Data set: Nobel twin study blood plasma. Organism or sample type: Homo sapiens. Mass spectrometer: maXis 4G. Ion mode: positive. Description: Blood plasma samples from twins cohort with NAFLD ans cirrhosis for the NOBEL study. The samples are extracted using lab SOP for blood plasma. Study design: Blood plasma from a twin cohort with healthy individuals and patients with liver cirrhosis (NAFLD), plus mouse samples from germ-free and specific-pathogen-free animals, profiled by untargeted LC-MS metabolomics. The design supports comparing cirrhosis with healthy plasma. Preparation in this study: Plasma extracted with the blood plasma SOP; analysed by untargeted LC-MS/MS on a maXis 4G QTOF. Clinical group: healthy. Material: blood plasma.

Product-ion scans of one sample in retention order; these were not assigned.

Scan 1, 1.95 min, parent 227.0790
{"ions": [[227.0800, 999], [113.9624, 369], [112.9551, 331], [205.0338, 266], [164.9947, 215], [182.0247, 201], [185.0970, 191], [102.9468, 177], [183.1141, 177], [118.9631, 173], [96.9940, 168], [153.9976, 163], [209.1259, 159], [135.0650, 154], [186.9816, 145], [157.9908, 140], [181.9520, 140], [186.0097, 140]]}

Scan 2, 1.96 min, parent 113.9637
{"ions": [[90.9474, 999], [79.0567, 506], [99.0252, 479], [96.0818, 426]]}

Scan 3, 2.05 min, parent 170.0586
{"ions": [[170.0603, 999], [142.0661, 289], [115.0520, 245], [128.0171, 116], [146.0348, 92], [83.0851, 87], [119.0174, 82], [141.0569, 82], [113.0579, 79], [99.0431, 76], [159.0602, 74], [112.9082, 60], [113.8847, 58], [111.9451, 55], [109.0386, 37], [141.1058, 37]]}

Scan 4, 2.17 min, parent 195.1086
{"ions": [[195.1087, 999], [95.0857, 131], [117.0553, 113], [121.1021, 113], [155.0689, 113], [153.0063, 107], [137.1001, 101], [172.9753, 98], [98.0555, 95], [135.0439, 92], [159.0182, 80], [176.0794, 77], [176.1077, 74], [149.1336, 59], [173.0072, 56]]}

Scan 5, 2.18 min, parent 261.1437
{"ions": [[132.1023, 999], [86.0957, 325], [244.1187, 224], [198.1106, 138], [130.0487, 131], [205.0176, 73], [171.0989, 55], [201.0582, 55], [189.8808, 54], [245.1305, 53], [133.0991, 50], [84.0440, 46], [201.9246, 46], [214.0475, 46], [227.1199, 43], [141.9546, 42], [85.0660, 40], [127.0413, 40]]}

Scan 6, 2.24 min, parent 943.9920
{"ions": [[943.9959, 999], [389.1162, 282], [173.0304, 223], [175.0338, 218], [153.0224, 213], [274.0022, 208], [546.1611, 208], [785.9227, 208], [199.0734, 193], [245.0789, 193], [345.0027, 193], [547.7495, 188], [929.9154, 183], [677.5269, 173], [523.1322, 168], [761.8618, 168], [291.0726, 163], [898.3572, 163]]}

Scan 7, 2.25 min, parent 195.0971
{"ions": [[195.0973, 999], [135.0421, 328], [81.0689, 259], [113.0721, 150], [145.0255, 130], [114.0640, 127], [138.0594, 124], [109.0634, 121], [115.9571, 112], [164.8962, 98], [186.9286, 98], [160.0297, 95], [132.0440, 89], [161.1315, 83], [117.9355, 78], [132.9246, 78], [162.0165, 78], [153.0256, 72]]}

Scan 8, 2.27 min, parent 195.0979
{"ions": [[195.0963, 999], [131.9747, 115], [98.0661, 110], [135.0459, 86], [153.0144, 86], [190.9990, 86], [102.9617, 81], [138.0668, 70], [175.0588, 59], [153.9488, 43], [180.1939, 43]]}

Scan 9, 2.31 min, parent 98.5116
{"ions": [[96.0095, 999], [87.0041, 268], [78.0019, 225], [77.0006, 92]]}

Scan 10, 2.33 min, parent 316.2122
{"ions": [[316.2146, 999], [216.1241, 432], [102.0907, 356], [201.0870, 166], [81.0652, 157], [89.0579, 154], [124.1171, 148], [243.0193, 139], [185.1726, 133], [134.9612, 127], [129.1043, 124], [176.0872, 118], [250.9951, 118], [277.0361, 118], [182.0991, 115], [181.0073, 106], [157.0834, 103], [111.1137, 100]]}

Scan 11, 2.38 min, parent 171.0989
{"ions": [[171.0983, 999], [142.0176, 131], [86.9939, 108], [132.0022, 105], [84.9577, 100], [147.0318, 90], [110.0955, 85], [105.0360, 82], [129.0513, 82], [147.0480, 82], [162.0047, 82], [130.0075, 77], [135.0767, 77], [154.9989, 77], [153.9337, 72], [88.9547, 67], [153.0027, 61], [165.0589, 46]]}

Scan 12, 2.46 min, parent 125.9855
{"ions": [[84.9591, 999], [97.9924, 207], [81.0706, 153], [105.0079, 140], [84.9386, 130], [116.9734, 130], [77.0298, 54]]}

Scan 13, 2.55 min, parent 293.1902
{"ions": [[293.1924, 999], [193.1371, 353], [123.1144, 348], [202.1082, 256], [102.0891, 218], [204.1511, 201], [211.1089, 201], [150.1314, 193], [149.0974, 185], [203.1188, 176], [166.1621, 164], [251.0839, 164], [286.6934, 164], [130.0789, 160], [256.9428, 160], [145.0176, 155], [264.2428, 155], [137.0943, 151]]}

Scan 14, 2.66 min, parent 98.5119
{"ions": [[87.0048, 999], [78.0006, 554], [96.0108, 138], [85.0153, 52]]}

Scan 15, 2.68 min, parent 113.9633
{"ions": [[113.9642, 999], [114.0929, 394], [113.1048, 138], [113.0235, 114], [113.0611, 96], [114.0601, 54]]}

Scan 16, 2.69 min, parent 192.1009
{"ions": [[192.1032, 999], [148.9916, 121], [139.0569, 104], [134.0594, 101], [176.0784, 101], [181.0371, 99], [85.0642, 96], [108.9892, 94], [135.0430, 94], [137.0529, 94], [146.0652, 94], [181.0755, 86], [128.0442, 84], [150.0092, 84], [83.0469, 81], [131.9995, 81], [163.1147, 76], [189.0033, 76]]}

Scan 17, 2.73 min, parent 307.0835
{"ions": [[307.0861, 999], [241.1121, 210], [186.0331, 187], [120.0473, 176], [236.0297, 170], [247.0800, 155], [204.0453, 147], [137.0595, 141], [232.9884, 141], [213.0729, 132], [128.0222, 127], [87.0247, 121], [147.1079, 118], [184.0789, 112], [273.1428, 112], [168.0249, 107], [216.9339, 104], [93.0322, 98]]}

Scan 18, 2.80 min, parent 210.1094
{"ions": [[210.1099, 999], [181.1333, 189], [86.0952, 186], [153.1342, 124], [198.0555, 111], [194.1158, 109], [151.0676, 106], [126.0750, 98], [84.9630, 96], [81.0718, 91], [113.0658, 91], [193.0876, 85], [138.1252, 83], [135.0576, 80], [154.1391, 78], [123.0394, 72], [167.9896, 72], [183.1487, 72]]}

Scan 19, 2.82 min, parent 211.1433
{"ions": [[211.1410, 999], [169.0223, 126], [126.9991, 119], [168.9402, 119], [199.0503, 97], [105.0326, 90], [194.1260, 86], [183.1478, 79], [147.9480, 77], [127.9490, 75], [98.0623, 73], [193.1176, 73], [128.9869, 71], [92.0435, 66], [154.0733, 66], [195.1452, 60], [99.0028, 57], [180.9704, 55]]}

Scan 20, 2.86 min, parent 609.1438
{"ions": [[257.0804, 999], [609.1484, 632], [258.0854, 156], [433.1187, 139], [434.1170, 87], [255.0008, 74], [259.0901, 72], [540.6423, 63], [330.9970, 60], [408.9561, 56], [600.2087, 50], [256.9858, 49], [464.0036, 49], [286.9886, 48], [511.1060, 48], [344.8829, 46], [401.0755, 46], [488.4268, 46]]}

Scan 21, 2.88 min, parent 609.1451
{"ions": [[257.0776, 999], [609.1360, 709], [433.1132, 314], [258.0778, 310], [419.2194, 242], [329.0780, 201], [443.0230, 161], [385.7873, 157], [446.8590, 157], [110.0700, 149], [282.0301, 149], [396.9007, 145], [243.0561, 141], [412.0764, 141], [489.1198, 141], [262.1526, 137], [238.1321, 133], [402.8788, 133]]}

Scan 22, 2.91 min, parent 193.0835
{"ions": [[83.0205, 999], [131.0390, 851], [152.0518, 814], [167.0248, 777], [173.0641, 722], [95.0156, 703], [149.0384, 685], [155.9986, 685], [133.0148, 648], [150.0909, 611], [84.9480, 592], [150.9377, 574], [101.0586, 555], [116.9967, 518], [135.0441, 462], [132.9760, 444], [164.9834, 426], [162.0309, 407]]}

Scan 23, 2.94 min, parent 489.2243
{"ions": [[489.2282, 999], [285.1331, 594], [257.1384, 495], [212.1164, 428], [110.0710, 383], [188.0796, 194], [281.0155, 154], [263.1446, 149], [303.1506, 144], [433.2893, 134], [257.0396, 124], [116.1087, 122], [258.1537, 119], [290.0784, 109], [198.0722, 107], [392.9561, 99], [347.9721, 97], [157.0206, 94]]}

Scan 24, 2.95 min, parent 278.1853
{"ions": [[120.0791, 999], [171.1269, 823], [124.0869, 646], [86.0930, 568], [204.0441, 539], [219.0867, 529], [81.0710, 490], [216.1201, 490], [186.0393, 480], [140.1447, 450], [259.0742, 431], [123.0790, 401], [132.0983, 392], [255.0076, 392], [202.0973, 372], [132.9575, 362], [181.0166, 362], [217.9317, 362]]}

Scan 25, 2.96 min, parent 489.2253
{"ions": [[489.2201, 999], [110.0698, 395], [188.0725, 229], [285.1367, 224], [257.1410, 210], [352.1633, 164], [142.1216, 106], [421.9949, 97], [168.0801, 95], [251.0713, 92], [307.9975, 92], [311.1154, 92], [239.1418, 90], [92.0236, 88], [95.0579, 88], [164.9826, 88], [184.9806, 88], [328.9693, 88]]}

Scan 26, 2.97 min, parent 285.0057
{"ions": [[267.9808, 999], [225.9662, 757], [265.9791, 401], [143.0704, 311], [117.0581, 282], [226.9698, 245], [223.9855, 236], [224.9725, 203], [158.0840, 192], [167.0685, 165], [169.0552, 159], [202.1064, 159], [268.9888, 132], [222.9770, 130], [129.0565, 98], [238.9902, 92], [258.2536, 92], [177.0951, 86]]}

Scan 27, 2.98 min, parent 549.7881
{"ions": [[549.7858, 999], [110.0730, 457], [526.9910, 356], [324.1447, 267], [503.2471, 216], [541.7811, 216], [139.0641, 207], [165.0795, 195], [144.0838, 186], [223.9634, 186], [518.5247, 186], [258.0025, 182], [158.9172, 178], [181.0593, 174], [519.0182, 174], [267.1671, 169], [294.1684, 165], [353.1254, 165]]}

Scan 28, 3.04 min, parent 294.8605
{"ions": [[102.0897, 999], [250.1515, 846], [159.0666, 813], [202.1100, 693], [193.1386, 682], [224.1524, 480], [123.1172, 442], [126.0198, 399], [245.1480, 382], [84.0804, 377], [203.1150, 333], [216.1191, 317], [250.8510, 273], [206.8808, 262], [99.0430, 251], [223.2056, 251], [101.0259, 229], [227.1378, 229]]}

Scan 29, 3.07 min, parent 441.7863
{"ions": [[441.7897, 999], [381.2439, 199], [331.2193, 188], [76.0382, 169], [179.9612, 169], [290.0982, 169], [388.7026, 165], [183.0766, 154], [152.0716, 150], [111.0748, 146], [352.1259, 146], [332.0920, 143], [406.4155, 143], [240.8628, 139], [102.0599, 131], [167.0932, 131], [273.0939, 131], [385.1538, 131]]}

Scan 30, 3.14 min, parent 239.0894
{"ions": [[239.0883, 999], [141.9522, 140], [200.0690, 135], [137.0100, 102], [197.0099, 102], [143.8828, 97], [120.0796, 92], [179.0707, 92], [128.9729, 89], [178.0174, 83], [182.9380, 81], [181.9881, 78], [211.1445, 75], [161.0105, 73], [216.0232, 70], [214.9978, 67], [126.9521, 62], [116.9934, 43]]}

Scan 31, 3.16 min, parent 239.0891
{"ions": [[239.0916, 999], [161.0194, 139], [172.0373, 118], [140.9637, 84], [149.0783, 75], [137.0531, 71], [181.0890, 71], [175.0581, 68], [196.9479, 63], [179.0666, 61], [219.8753, 59], [151.0061, 54], [233.0699, 52], [161.0601, 49], [176.9799, 49], [185.9659, 49], [195.0274, 49], [222.1096, 49]]}

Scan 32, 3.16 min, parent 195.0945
{"ions": [[137.0213, 999], [138.0665, 999], [158.0085, 792], [154.1192, 689], [134.9895, 620], [135.0398, 620], [119.0844, 569], [152.9809, 569], [81.0352, 551], [178.1142, 534], [132.9417, 517], [105.9096, 500], [191.0581, 448], [177.0559, 431]]}

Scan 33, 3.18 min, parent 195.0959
{"ions": [[135.0415, 999], [84.9592, 691], [190.9897, 607], [165.0676, 532], [133.9309, 467], [138.0692, 467], [137.0985, 448], [180.0130, 392], [136.0383, 373], [167.0646, 373], [168.9220, 327], [177.0243, 308], [106.0231, 280], [149.0263, 261], [155.1080, 252], [118.9180, 243], [170.9824, 224], [152.9730, 177]]}

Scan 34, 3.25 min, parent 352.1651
{"ions": [[120.0804, 999], [352.1672, 660], [205.0980, 525], [188.0694, 446], [159.0906, 63], [146.0615, 49], [121.0846, 47], [206.1013, 42], [147.0905, 39], [175.0879, 37], [251.0675, 30], [306.1578, 30], [280.0539, 27], [189.0730, 26], [191.0722, 25], [193.1362, 25], [335.2281, 25], [119.0837, 23]]}

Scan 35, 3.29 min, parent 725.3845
{"ions": [[725.3816, 999], [159.0916, 296], [603.2935, 211], [160.0958, 201], [280.9296, 162], [86.0976, 155], [653.9391, 147], [565.5813, 139], [585.2833, 134], [309.1841, 126], [395.2180, 126], [509.5999, 126], [617.3821, 126], [688.7635, 124], [215.1190, 121], [392.0298, 118], [645.8338, 118], [631.0605, 113]]}

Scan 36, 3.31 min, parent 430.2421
{"ions": [[430.2471, 999], [216.1232, 766], [159.0638, 257], [123.1191, 233], [203.0245, 195], [211.1484, 147], [289.0694, 145], [382.1886, 115], [221.0786, 110], [279.0861, 107], [296.1804, 107], [233.0436, 102], [263.9199, 102], [298.1992, 99], [114.0853, 96], [216.0860, 91], [116.0696, 88], [110.0877, 86]]}

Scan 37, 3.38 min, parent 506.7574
{"ions": [[129.1033, 999], [506.7561, 559], [213.0847, 525], [104.0526, 505], [84.0816, 398], [86.0967, 354], [260.1931, 354], [130.1069, 343], [394.1654, 343], [215.1399, 336], [102.0564, 299], [244.1295, 268], [243.1347, 261], [105.0544, 244], [209.0925, 233], [185.0906, 203], [502.7582, 199], [226.1177, 196]]}

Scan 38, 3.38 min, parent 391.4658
{"ions": [[86.0962, 999], [165.0821, 317], [202.1089, 258], [386.6925, 172], [87.0971, 148], [387.8704, 145], [77.9194, 136], [132.1003, 133], [317.8879, 133], [147.0795, 130], [187.1402, 125], [110.0738, 122], [169.0731, 119], [353.1870, 119], [253.1671, 116], [160.0888, 113], [201.8868, 113], [344.1921, 110]]}

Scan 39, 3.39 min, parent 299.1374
{"ions": [[188.0087, 999], [212.1299, 823], [239.1183, 783], [183.0892, 715], [271.1435, 661], [183.1082, 648], [196.1051, 648], [295.0171, 621], [169.0880, 607], [194.0892, 607], [208.0430, 567], [254.1356, 567], [135.0809, 553], [182.0796, 553], [195.0907, 553], [134.1273, 526], [198.1134, 526], [240.1064, 513]]}

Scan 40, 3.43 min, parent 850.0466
{"ions": [[808.0030, 999], [809.0255, 305], [850.0449, 305], [245.9299, 234], [474.9545, 212], [185.9512, 183], [598.6730, 183], [618.4109, 180], [781.2412, 169], [674.0175, 165], [175.9892, 155], [402.9668, 151], [299.9256, 147], [522.5229, 147], [228.8959, 144], [521.4820, 144], [601.8928, 140], [211.1428, 137]]}

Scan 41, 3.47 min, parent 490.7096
{"ions": [[490.7129, 999], [110.0697, 172], [259.0804, 146], [479.7384, 135], [475.7201, 127], [263.1001, 125], [309.1077, 122], [401.2631, 122], [212.0366, 120], [301.1211, 107], [327.8181, 107], [410.0074, 104], [412.4791, 101], [173.1334, 99], [187.1050, 99], [238.0826, 99], [130.0710, 96], [416.1161, 94]]}

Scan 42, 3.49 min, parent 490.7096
{"ions": [[490.7113, 999], [475.7103, 219], [434.6708, 211], [392.1078, 191], [309.0717, 187], [347.0975, 187], [175.1466, 179], [482.1969, 179], [390.1714, 171], [204.9142, 167], [243.2065, 159], [364.0027, 159], [213.1100, 147], [354.0839, 143], [378.7539, 139], [147.0329, 135], [228.0962, 135], [324.1419, 135]]}

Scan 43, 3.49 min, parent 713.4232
{"ions": [[713.4291, 999], [84.0794, 285], [245.0699, 205], [545.3200, 205], [584.0134, 195], [597.5735, 179], [694.9205, 170], [216.1250, 157], [207.0929, 144], [436.0121, 144], [456.2650, 141], [298.1967, 131], [607.6760, 131], [144.0674, 128], [296.8558, 128], [694.8059, 128], [329.2355, 125], [619.5117, 125]]}

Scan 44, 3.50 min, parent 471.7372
{"ions": [[86.0962, 999], [132.1010, 637], [324.1462, 126], [110.0722, 117], [245.1850, 103], [159.0952, 95], [133.1050, 85], [296.1519, 82], [397.6852, 82], [341.1443, 63], [87.0972, 52], [307.1205, 50], [288.1357, 49], [406.1954, 48], [297.1535, 48], [251.1314, 47], [306.1219, 47], [173.1236, 42]]}

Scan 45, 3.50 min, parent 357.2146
{"ions": [[250.1533, 999], [357.2158, 651], [159.0650, 458], [143.0912, 365], [202.1076, 310], [145.0513, 219], [216.1217, 214], [123.1143, 202], [242.1376, 150], [84.0795, 121], [115.0376, 110], [124.1222, 98], [176.0919, 79], [190.0738, 77], [215.9799, 77], [351.2341, 75], [341.2524, 62], [187.1012, 59]]}

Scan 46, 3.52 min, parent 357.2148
{"ions": [[250.1542, 999], [357.2171, 558], [216.1249, 399], [123.1178, 272], [202.1091, 244], [143.0939, 132], [159.0642, 127], [86.0961, 110], [115.0370, 105], [268.0480, 97], [156.0980, 66], [170.9932, 66], [172.9912, 66], [250.8476, 64], [84.0766, 56], [212.1318, 56], [253.0300, 56], [263.1708, 56]]}

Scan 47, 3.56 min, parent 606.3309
{"ions": [[606.3229, 999], [531.7722, 236], [86.0953, 207], [540.7851, 192], [484.7443, 171], [532.2828, 148], [475.2432, 127], [297.1642, 114], [541.2836, 109], [225.1717, 105], [415.9704, 100], [484.2395, 99], [159.0900, 96], [400.0870, 89], [532.7775, 89], [170.0564, 83], [239.0596, 83], [485.7663, 83]]}

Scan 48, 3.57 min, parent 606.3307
{"ions": [[606.3318, 999], [531.7806, 218], [484.2420, 193], [475.2310, 113], [538.9912, 100], [518.2927, 95], [225.1703, 92], [599.9702, 92], [390.1389, 87], [568.2905, 87], [385.2476, 85], [532.2850, 82], [541.2924, 82], [391.7122, 78], [384.9070, 77], [405.6988, 77], [501.1811, 75], [165.0805, 73]]}

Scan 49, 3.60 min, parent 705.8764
{"ions": [[455.7536, 999], [173.1243, 703], [129.0979, 363], [655.9513, 340], [456.2641, 329], [568.3303, 310], [169.1352, 303], [394.2084, 303], [367.1968, 292], [155.0776, 281], [217.1075, 270], [703.8994, 270], [644.0127, 258], [655.3960, 258], [587.0234, 225], [475.7421, 217], [613.9717, 210], [594.3296, 206]]}

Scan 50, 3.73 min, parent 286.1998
{"ions": [[286.2025, 999], [85.0275, 501], [227.1289, 106], [95.0867, 104], [193.1211, 104], [243.1181, 100], [132.0377, 89], [125.0962, 81], [243.0260, 76], [228.1327, 66], [233.1023, 62], [261.2463, 62], [83.0874, 57], [151.0038, 57], [221.0063, 55], [134.0646, 51], [104.9922, 45], [120.0094, 45]]}

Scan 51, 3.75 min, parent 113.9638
{"ions": [[113.9628, 999], [79.0193, 140], [99.0046, 114], [101.0411, 96], [97.0269, 79]]}

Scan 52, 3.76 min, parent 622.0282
{"ions": [[622.0298, 999], [540.0042, 179], [393.9686, 121], [558.0113, 52], [227.9218, 49], [413.9721, 49], [229.9214, 46], [210.9177, 41], [267.9402, 35], [125.9907, 34], [475.9901, 34], [254.9256, 34], [307.9524, 27], [309.9529, 27], [349.9657, 27], [269.9355, 26], [289.9370, 26], [212.9112, 24]]}

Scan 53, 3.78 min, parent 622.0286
{"ions": [[622.0276, 999], [540.0027, 136], [477.9930, 68], [227.9240, 47], [393.9731, 33], [247.9279, 30], [477.0030, 29], [329.9553, 27], [455.9854, 26], [245.9368, 25], [309.9522, 24], [274.9290, 23], [167.9349, 20], [268.9261, 20], [331.9615, 20], [250.1929, 19], [279.9372, 19], [290.9284, 18]]}

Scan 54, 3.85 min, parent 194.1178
{"ions": [[116.0799, 999], [170.9446, 831], [152.9990, 774], [107.0536, 746], [144.1054, 718], [135.0697, 605], [134.9627, 535], [112.9816, 521], [176.0952, 507], [135.0438, 478], [160.1187, 478], [155.0275, 465], [144.0710, 394], [177.1490, 394], [175.0778, 169]]}

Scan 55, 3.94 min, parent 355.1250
{"ions": [[323.0998, 999], [324.1009, 212], [279.1168, 206], [353.1995, 198], [297.1301, 136], [263.0196, 128], [197.1069, 111], [191.0331, 109], [199.1113, 109], [211.1196, 106], [225.9364, 95], [117.0342, 92], [321.1886, 92], [129.9244, 90], [161.0938, 90], [244.0966, 90], [311.1837, 90], [258.0110, 87]]}

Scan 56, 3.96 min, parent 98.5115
{"ions": [[87.0043, 999], [96.0088, 342], [81.0674, 48]]}

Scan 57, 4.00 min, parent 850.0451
{"ions": [[808.0042, 999], [837.9196, 175], [203.0632, 159], [228.9052, 147], [675.9811, 144], [238.1132, 140], [291.9387, 140], [104.1092, 137], [236.9582, 134], [544.4963, 131], [809.0005, 131], [404.8993, 128], [550.3692, 128], [714.4238, 128], [798.3853, 128], [815.4354, 128], [757.3961, 125], [669.6988, 119]]}

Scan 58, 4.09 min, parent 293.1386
{"ions": [[293.1401, 999], [287.1427, 955], [227.1203, 603], [279.1426, 508], [225.1033, 481], [285.1212, 474], [286.1296, 470], [275.1313, 310], [239.1153, 297], [211.0829, 283], [270.1379, 266], [237.1305, 198], [262.1403, 198], [284.1324, 194], [255.1502, 184], [185.1040, 177], [226.1271, 177], [288.1547, 174]]}

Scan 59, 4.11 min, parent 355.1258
{"ions": [[323.1014, 999], [355.1287, 848], [279.1052, 329], [324.1020, 282], [175.0412, 156], [311.1037, 151], [243.0651, 104], [349.6991, 101], [323.6559, 97], [211.0303, 95], [265.2668, 92], [278.1673, 90], [247.0049, 88], [314.0560, 88], [324.0576, 83], [325.1008, 83], [177.0279, 81], [238.0350, 81]]}

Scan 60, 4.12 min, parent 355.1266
{"ions": [[323.1022, 999], [324.1047, 163], [279.1072, 157], [311.1063, 157], [325.0803, 108], [84.9563, 81], [195.1042, 81], [221.0411, 79], [283.0028, 79], [294.0725, 77], [311.1832, 77], [353.1976, 77], [172.1286, 74], [286.2291, 72], [293.1285, 72], [205.1167, 70], [286.0301, 66], [340.1941, 64]]}

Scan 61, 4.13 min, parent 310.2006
{"ions": [[310.2027, 999], [85.0268, 389], [251.1286, 255], [156.0633, 105], [201.1038, 98], [157.0525, 88], [231.0961, 88], [228.1175, 86], [270.1018, 84], [123.0418, 81], [277.1338, 81], [233.0063, 79], [176.0435, 77], [249.1089, 77], [107.0861, 69], [175.0022, 69], [151.9364, 67], [184.0706, 67]]}

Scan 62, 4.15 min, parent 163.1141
{"ions": [[163.1167, 999], [137.0560, 908], [149.0632, 579], [139.0356, 409], [121.0982, 397], [89.0414, 375], [102.9989, 375], [119.0417, 363], [145.1042, 329], [127.0954, 295], [138.9828, 295], [135.0444, 227], [84.9641, 204], [150.1669, 136]]}

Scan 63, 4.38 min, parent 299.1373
{"ions": [[299.1347, 999], [285.2578, 413], [143.1129, 244], [221.0346, 240], [123.0437, 231], [211.1288, 200], [297.1284, 186], [123.0832, 182], [123.1152, 182], [158.0160, 178], [237.1145, 178], [120.0767, 164], [132.9930, 164], [281.0816, 164], [108.0785, 160], [239.2345, 160], [257.1238, 160], [275.0779, 160]]}

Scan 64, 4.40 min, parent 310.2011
{"ions": [[310.2030, 999], [85.0279, 482], [121.0984, 84], [251.1215, 80], [149.1000, 29], [296.1191, 26], [91.0553, 25], [162.1107, 25], [247.9703, 24], [83.0503, 24], [111.0466, 23], [92.9377, 22], [95.0600, 22], [107.0501, 22], [265.1501, 22], [175.1120, 21], [213.0155, 21], [293.0480, 21]]}

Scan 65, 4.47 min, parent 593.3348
{"ions": [[343.1644, 999], [593.3320, 919], [344.1752, 699], [591.3135, 560], [184.0734, 430], [104.1054, 368], [468.2422, 333], [345.1753, 295], [271.1537, 289], [512.9144, 168], [574.3132, 150], [577.2200, 147], [187.9820, 144], [350.1286, 136], [222.9447, 130], [421.1247, 124], [204.0892, 121], [430.0438, 118]]}

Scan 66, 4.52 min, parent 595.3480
{"ions": [[345.1848, 999], [184.0745, 718], [125.0006, 356], [592.3218, 345], [595.3500, 345], [470.2544, 329], [593.3268, 237], [350.9210, 180], [471.2665, 180], [436.1895, 176], [577.3215, 169], [536.2339, 163], [574.3283, 163], [485.0947, 152], [386.9413, 146], [469.9770, 146], [431.0135, 142], [515.2891, 142]]}

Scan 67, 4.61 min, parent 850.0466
{"ions": [[808.0059, 999], [245.9324, 284], [201.0773, 172], [286.1012, 172], [464.2254, 169], [780.3569, 169], [675.9839, 165], [848.2637, 158], [175.0353, 140], [167.0815, 137], [228.9110, 137], [720.0477, 137], [344.8394, 133], [366.2516, 133], [415.0625, 133], [568.9044, 133], [403.3526, 126], [279.9574, 122]]}

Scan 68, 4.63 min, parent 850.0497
{"ions": [[808.0066, 999], [245.9401, 263], [359.9411, 177], [809.0156, 162], [86.0987, 120], [394.3372, 120], [438.5382, 118], [795.4317, 118], [839.6327, 108], [619.0403, 106], [129.0991, 101], [205.1646, 101], [324.1516, 101], [542.0693, 101], [642.3740, 98], [777.1055, 98], [428.1163, 93], [440.9093, 93]]}

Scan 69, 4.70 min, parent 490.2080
{"ions": [[314.1794, 999], [490.2074, 322], [164.1079, 260], [409.1475, 233], [286.9995, 229], [297.0910, 229], [413.2501, 229], [357.9973, 220], [299.1331, 215], [371.1727, 215], [315.1761, 211], [407.1395, 206], [410.1024, 197], [238.1762, 193], [229.0860, 188], [353.1946, 184], [452.2686, 184], [110.0194, 175]]}

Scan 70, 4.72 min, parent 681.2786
{"ions": [[299.1382, 999], [429.1647, 628], [349.8845, 182], [253.1299, 165], [649.2624, 165], [328.1402, 155], [339.1254, 152], [365.1578, 149], [187.0305, 146], [199.0872, 146], [234.1478, 146], [300.1430, 146], [590.1204, 146], [610.7937, 142], [409.1592, 136], [437.1676, 129], [647.1185, 129], [251.1145, 126]]}

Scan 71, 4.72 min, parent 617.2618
{"ions": [[184.0721, 999], [540.0018, 876], [267.9370, 736], [480.2142, 634], [104.1042, 489], [299.1318, 395], [175.1524, 378], [393.9656, 353], [309.9525, 323], [481.1884, 315], [227.9283, 293], [617.2637, 276], [204.9736, 268], [329.9569, 268], [185.0748, 230], [212.9186, 230], [285.1213, 221], [584.2579, 221]]}

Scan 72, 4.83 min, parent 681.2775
{"ions": [[299.1381, 999], [429.1637, 446], [300.1420, 240], [224.1046, 169], [285.1214, 162], [430.1772, 139], [614.2281, 119], [649.2572, 118], [374.9875, 93], [255.1220, 86], [314.1734, 86], [679.5219, 86], [411.1575, 82], [389.9741, 81], [503.1595, 79], [350.7927, 72], [257.1244, 70], [326.1829, 70]]}

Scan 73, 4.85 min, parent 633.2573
{"ions": [[345.1477, 999], [184.0733, 595], [271.1102, 516], [633.2587, 444], [225.1073, 404], [270.1152, 353], [346.1551, 345], [241.1008, 258], [239.0841, 254], [239.1149, 254], [631.2535, 238], [199.0853, 210], [213.1382, 206], [240.0900, 202], [323.9989, 202], [141.0607, 198], [596.3065, 198], [347.1343, 190]]}

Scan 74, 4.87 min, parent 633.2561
{"ions": [[345.1426, 999], [419.3158, 419], [284.0902, 310], [401.3005, 303], [271.1001, 266], [267.1108, 247], [633.2512, 240], [347.1352, 206], [583.2772, 202], [270.1220, 187], [346.1283, 187], [205.1622, 183], [618.3605, 183], [595.3475, 180], [228.1779, 168], [195.0938, 157], [155.0858, 153], [166.0612, 153]]}
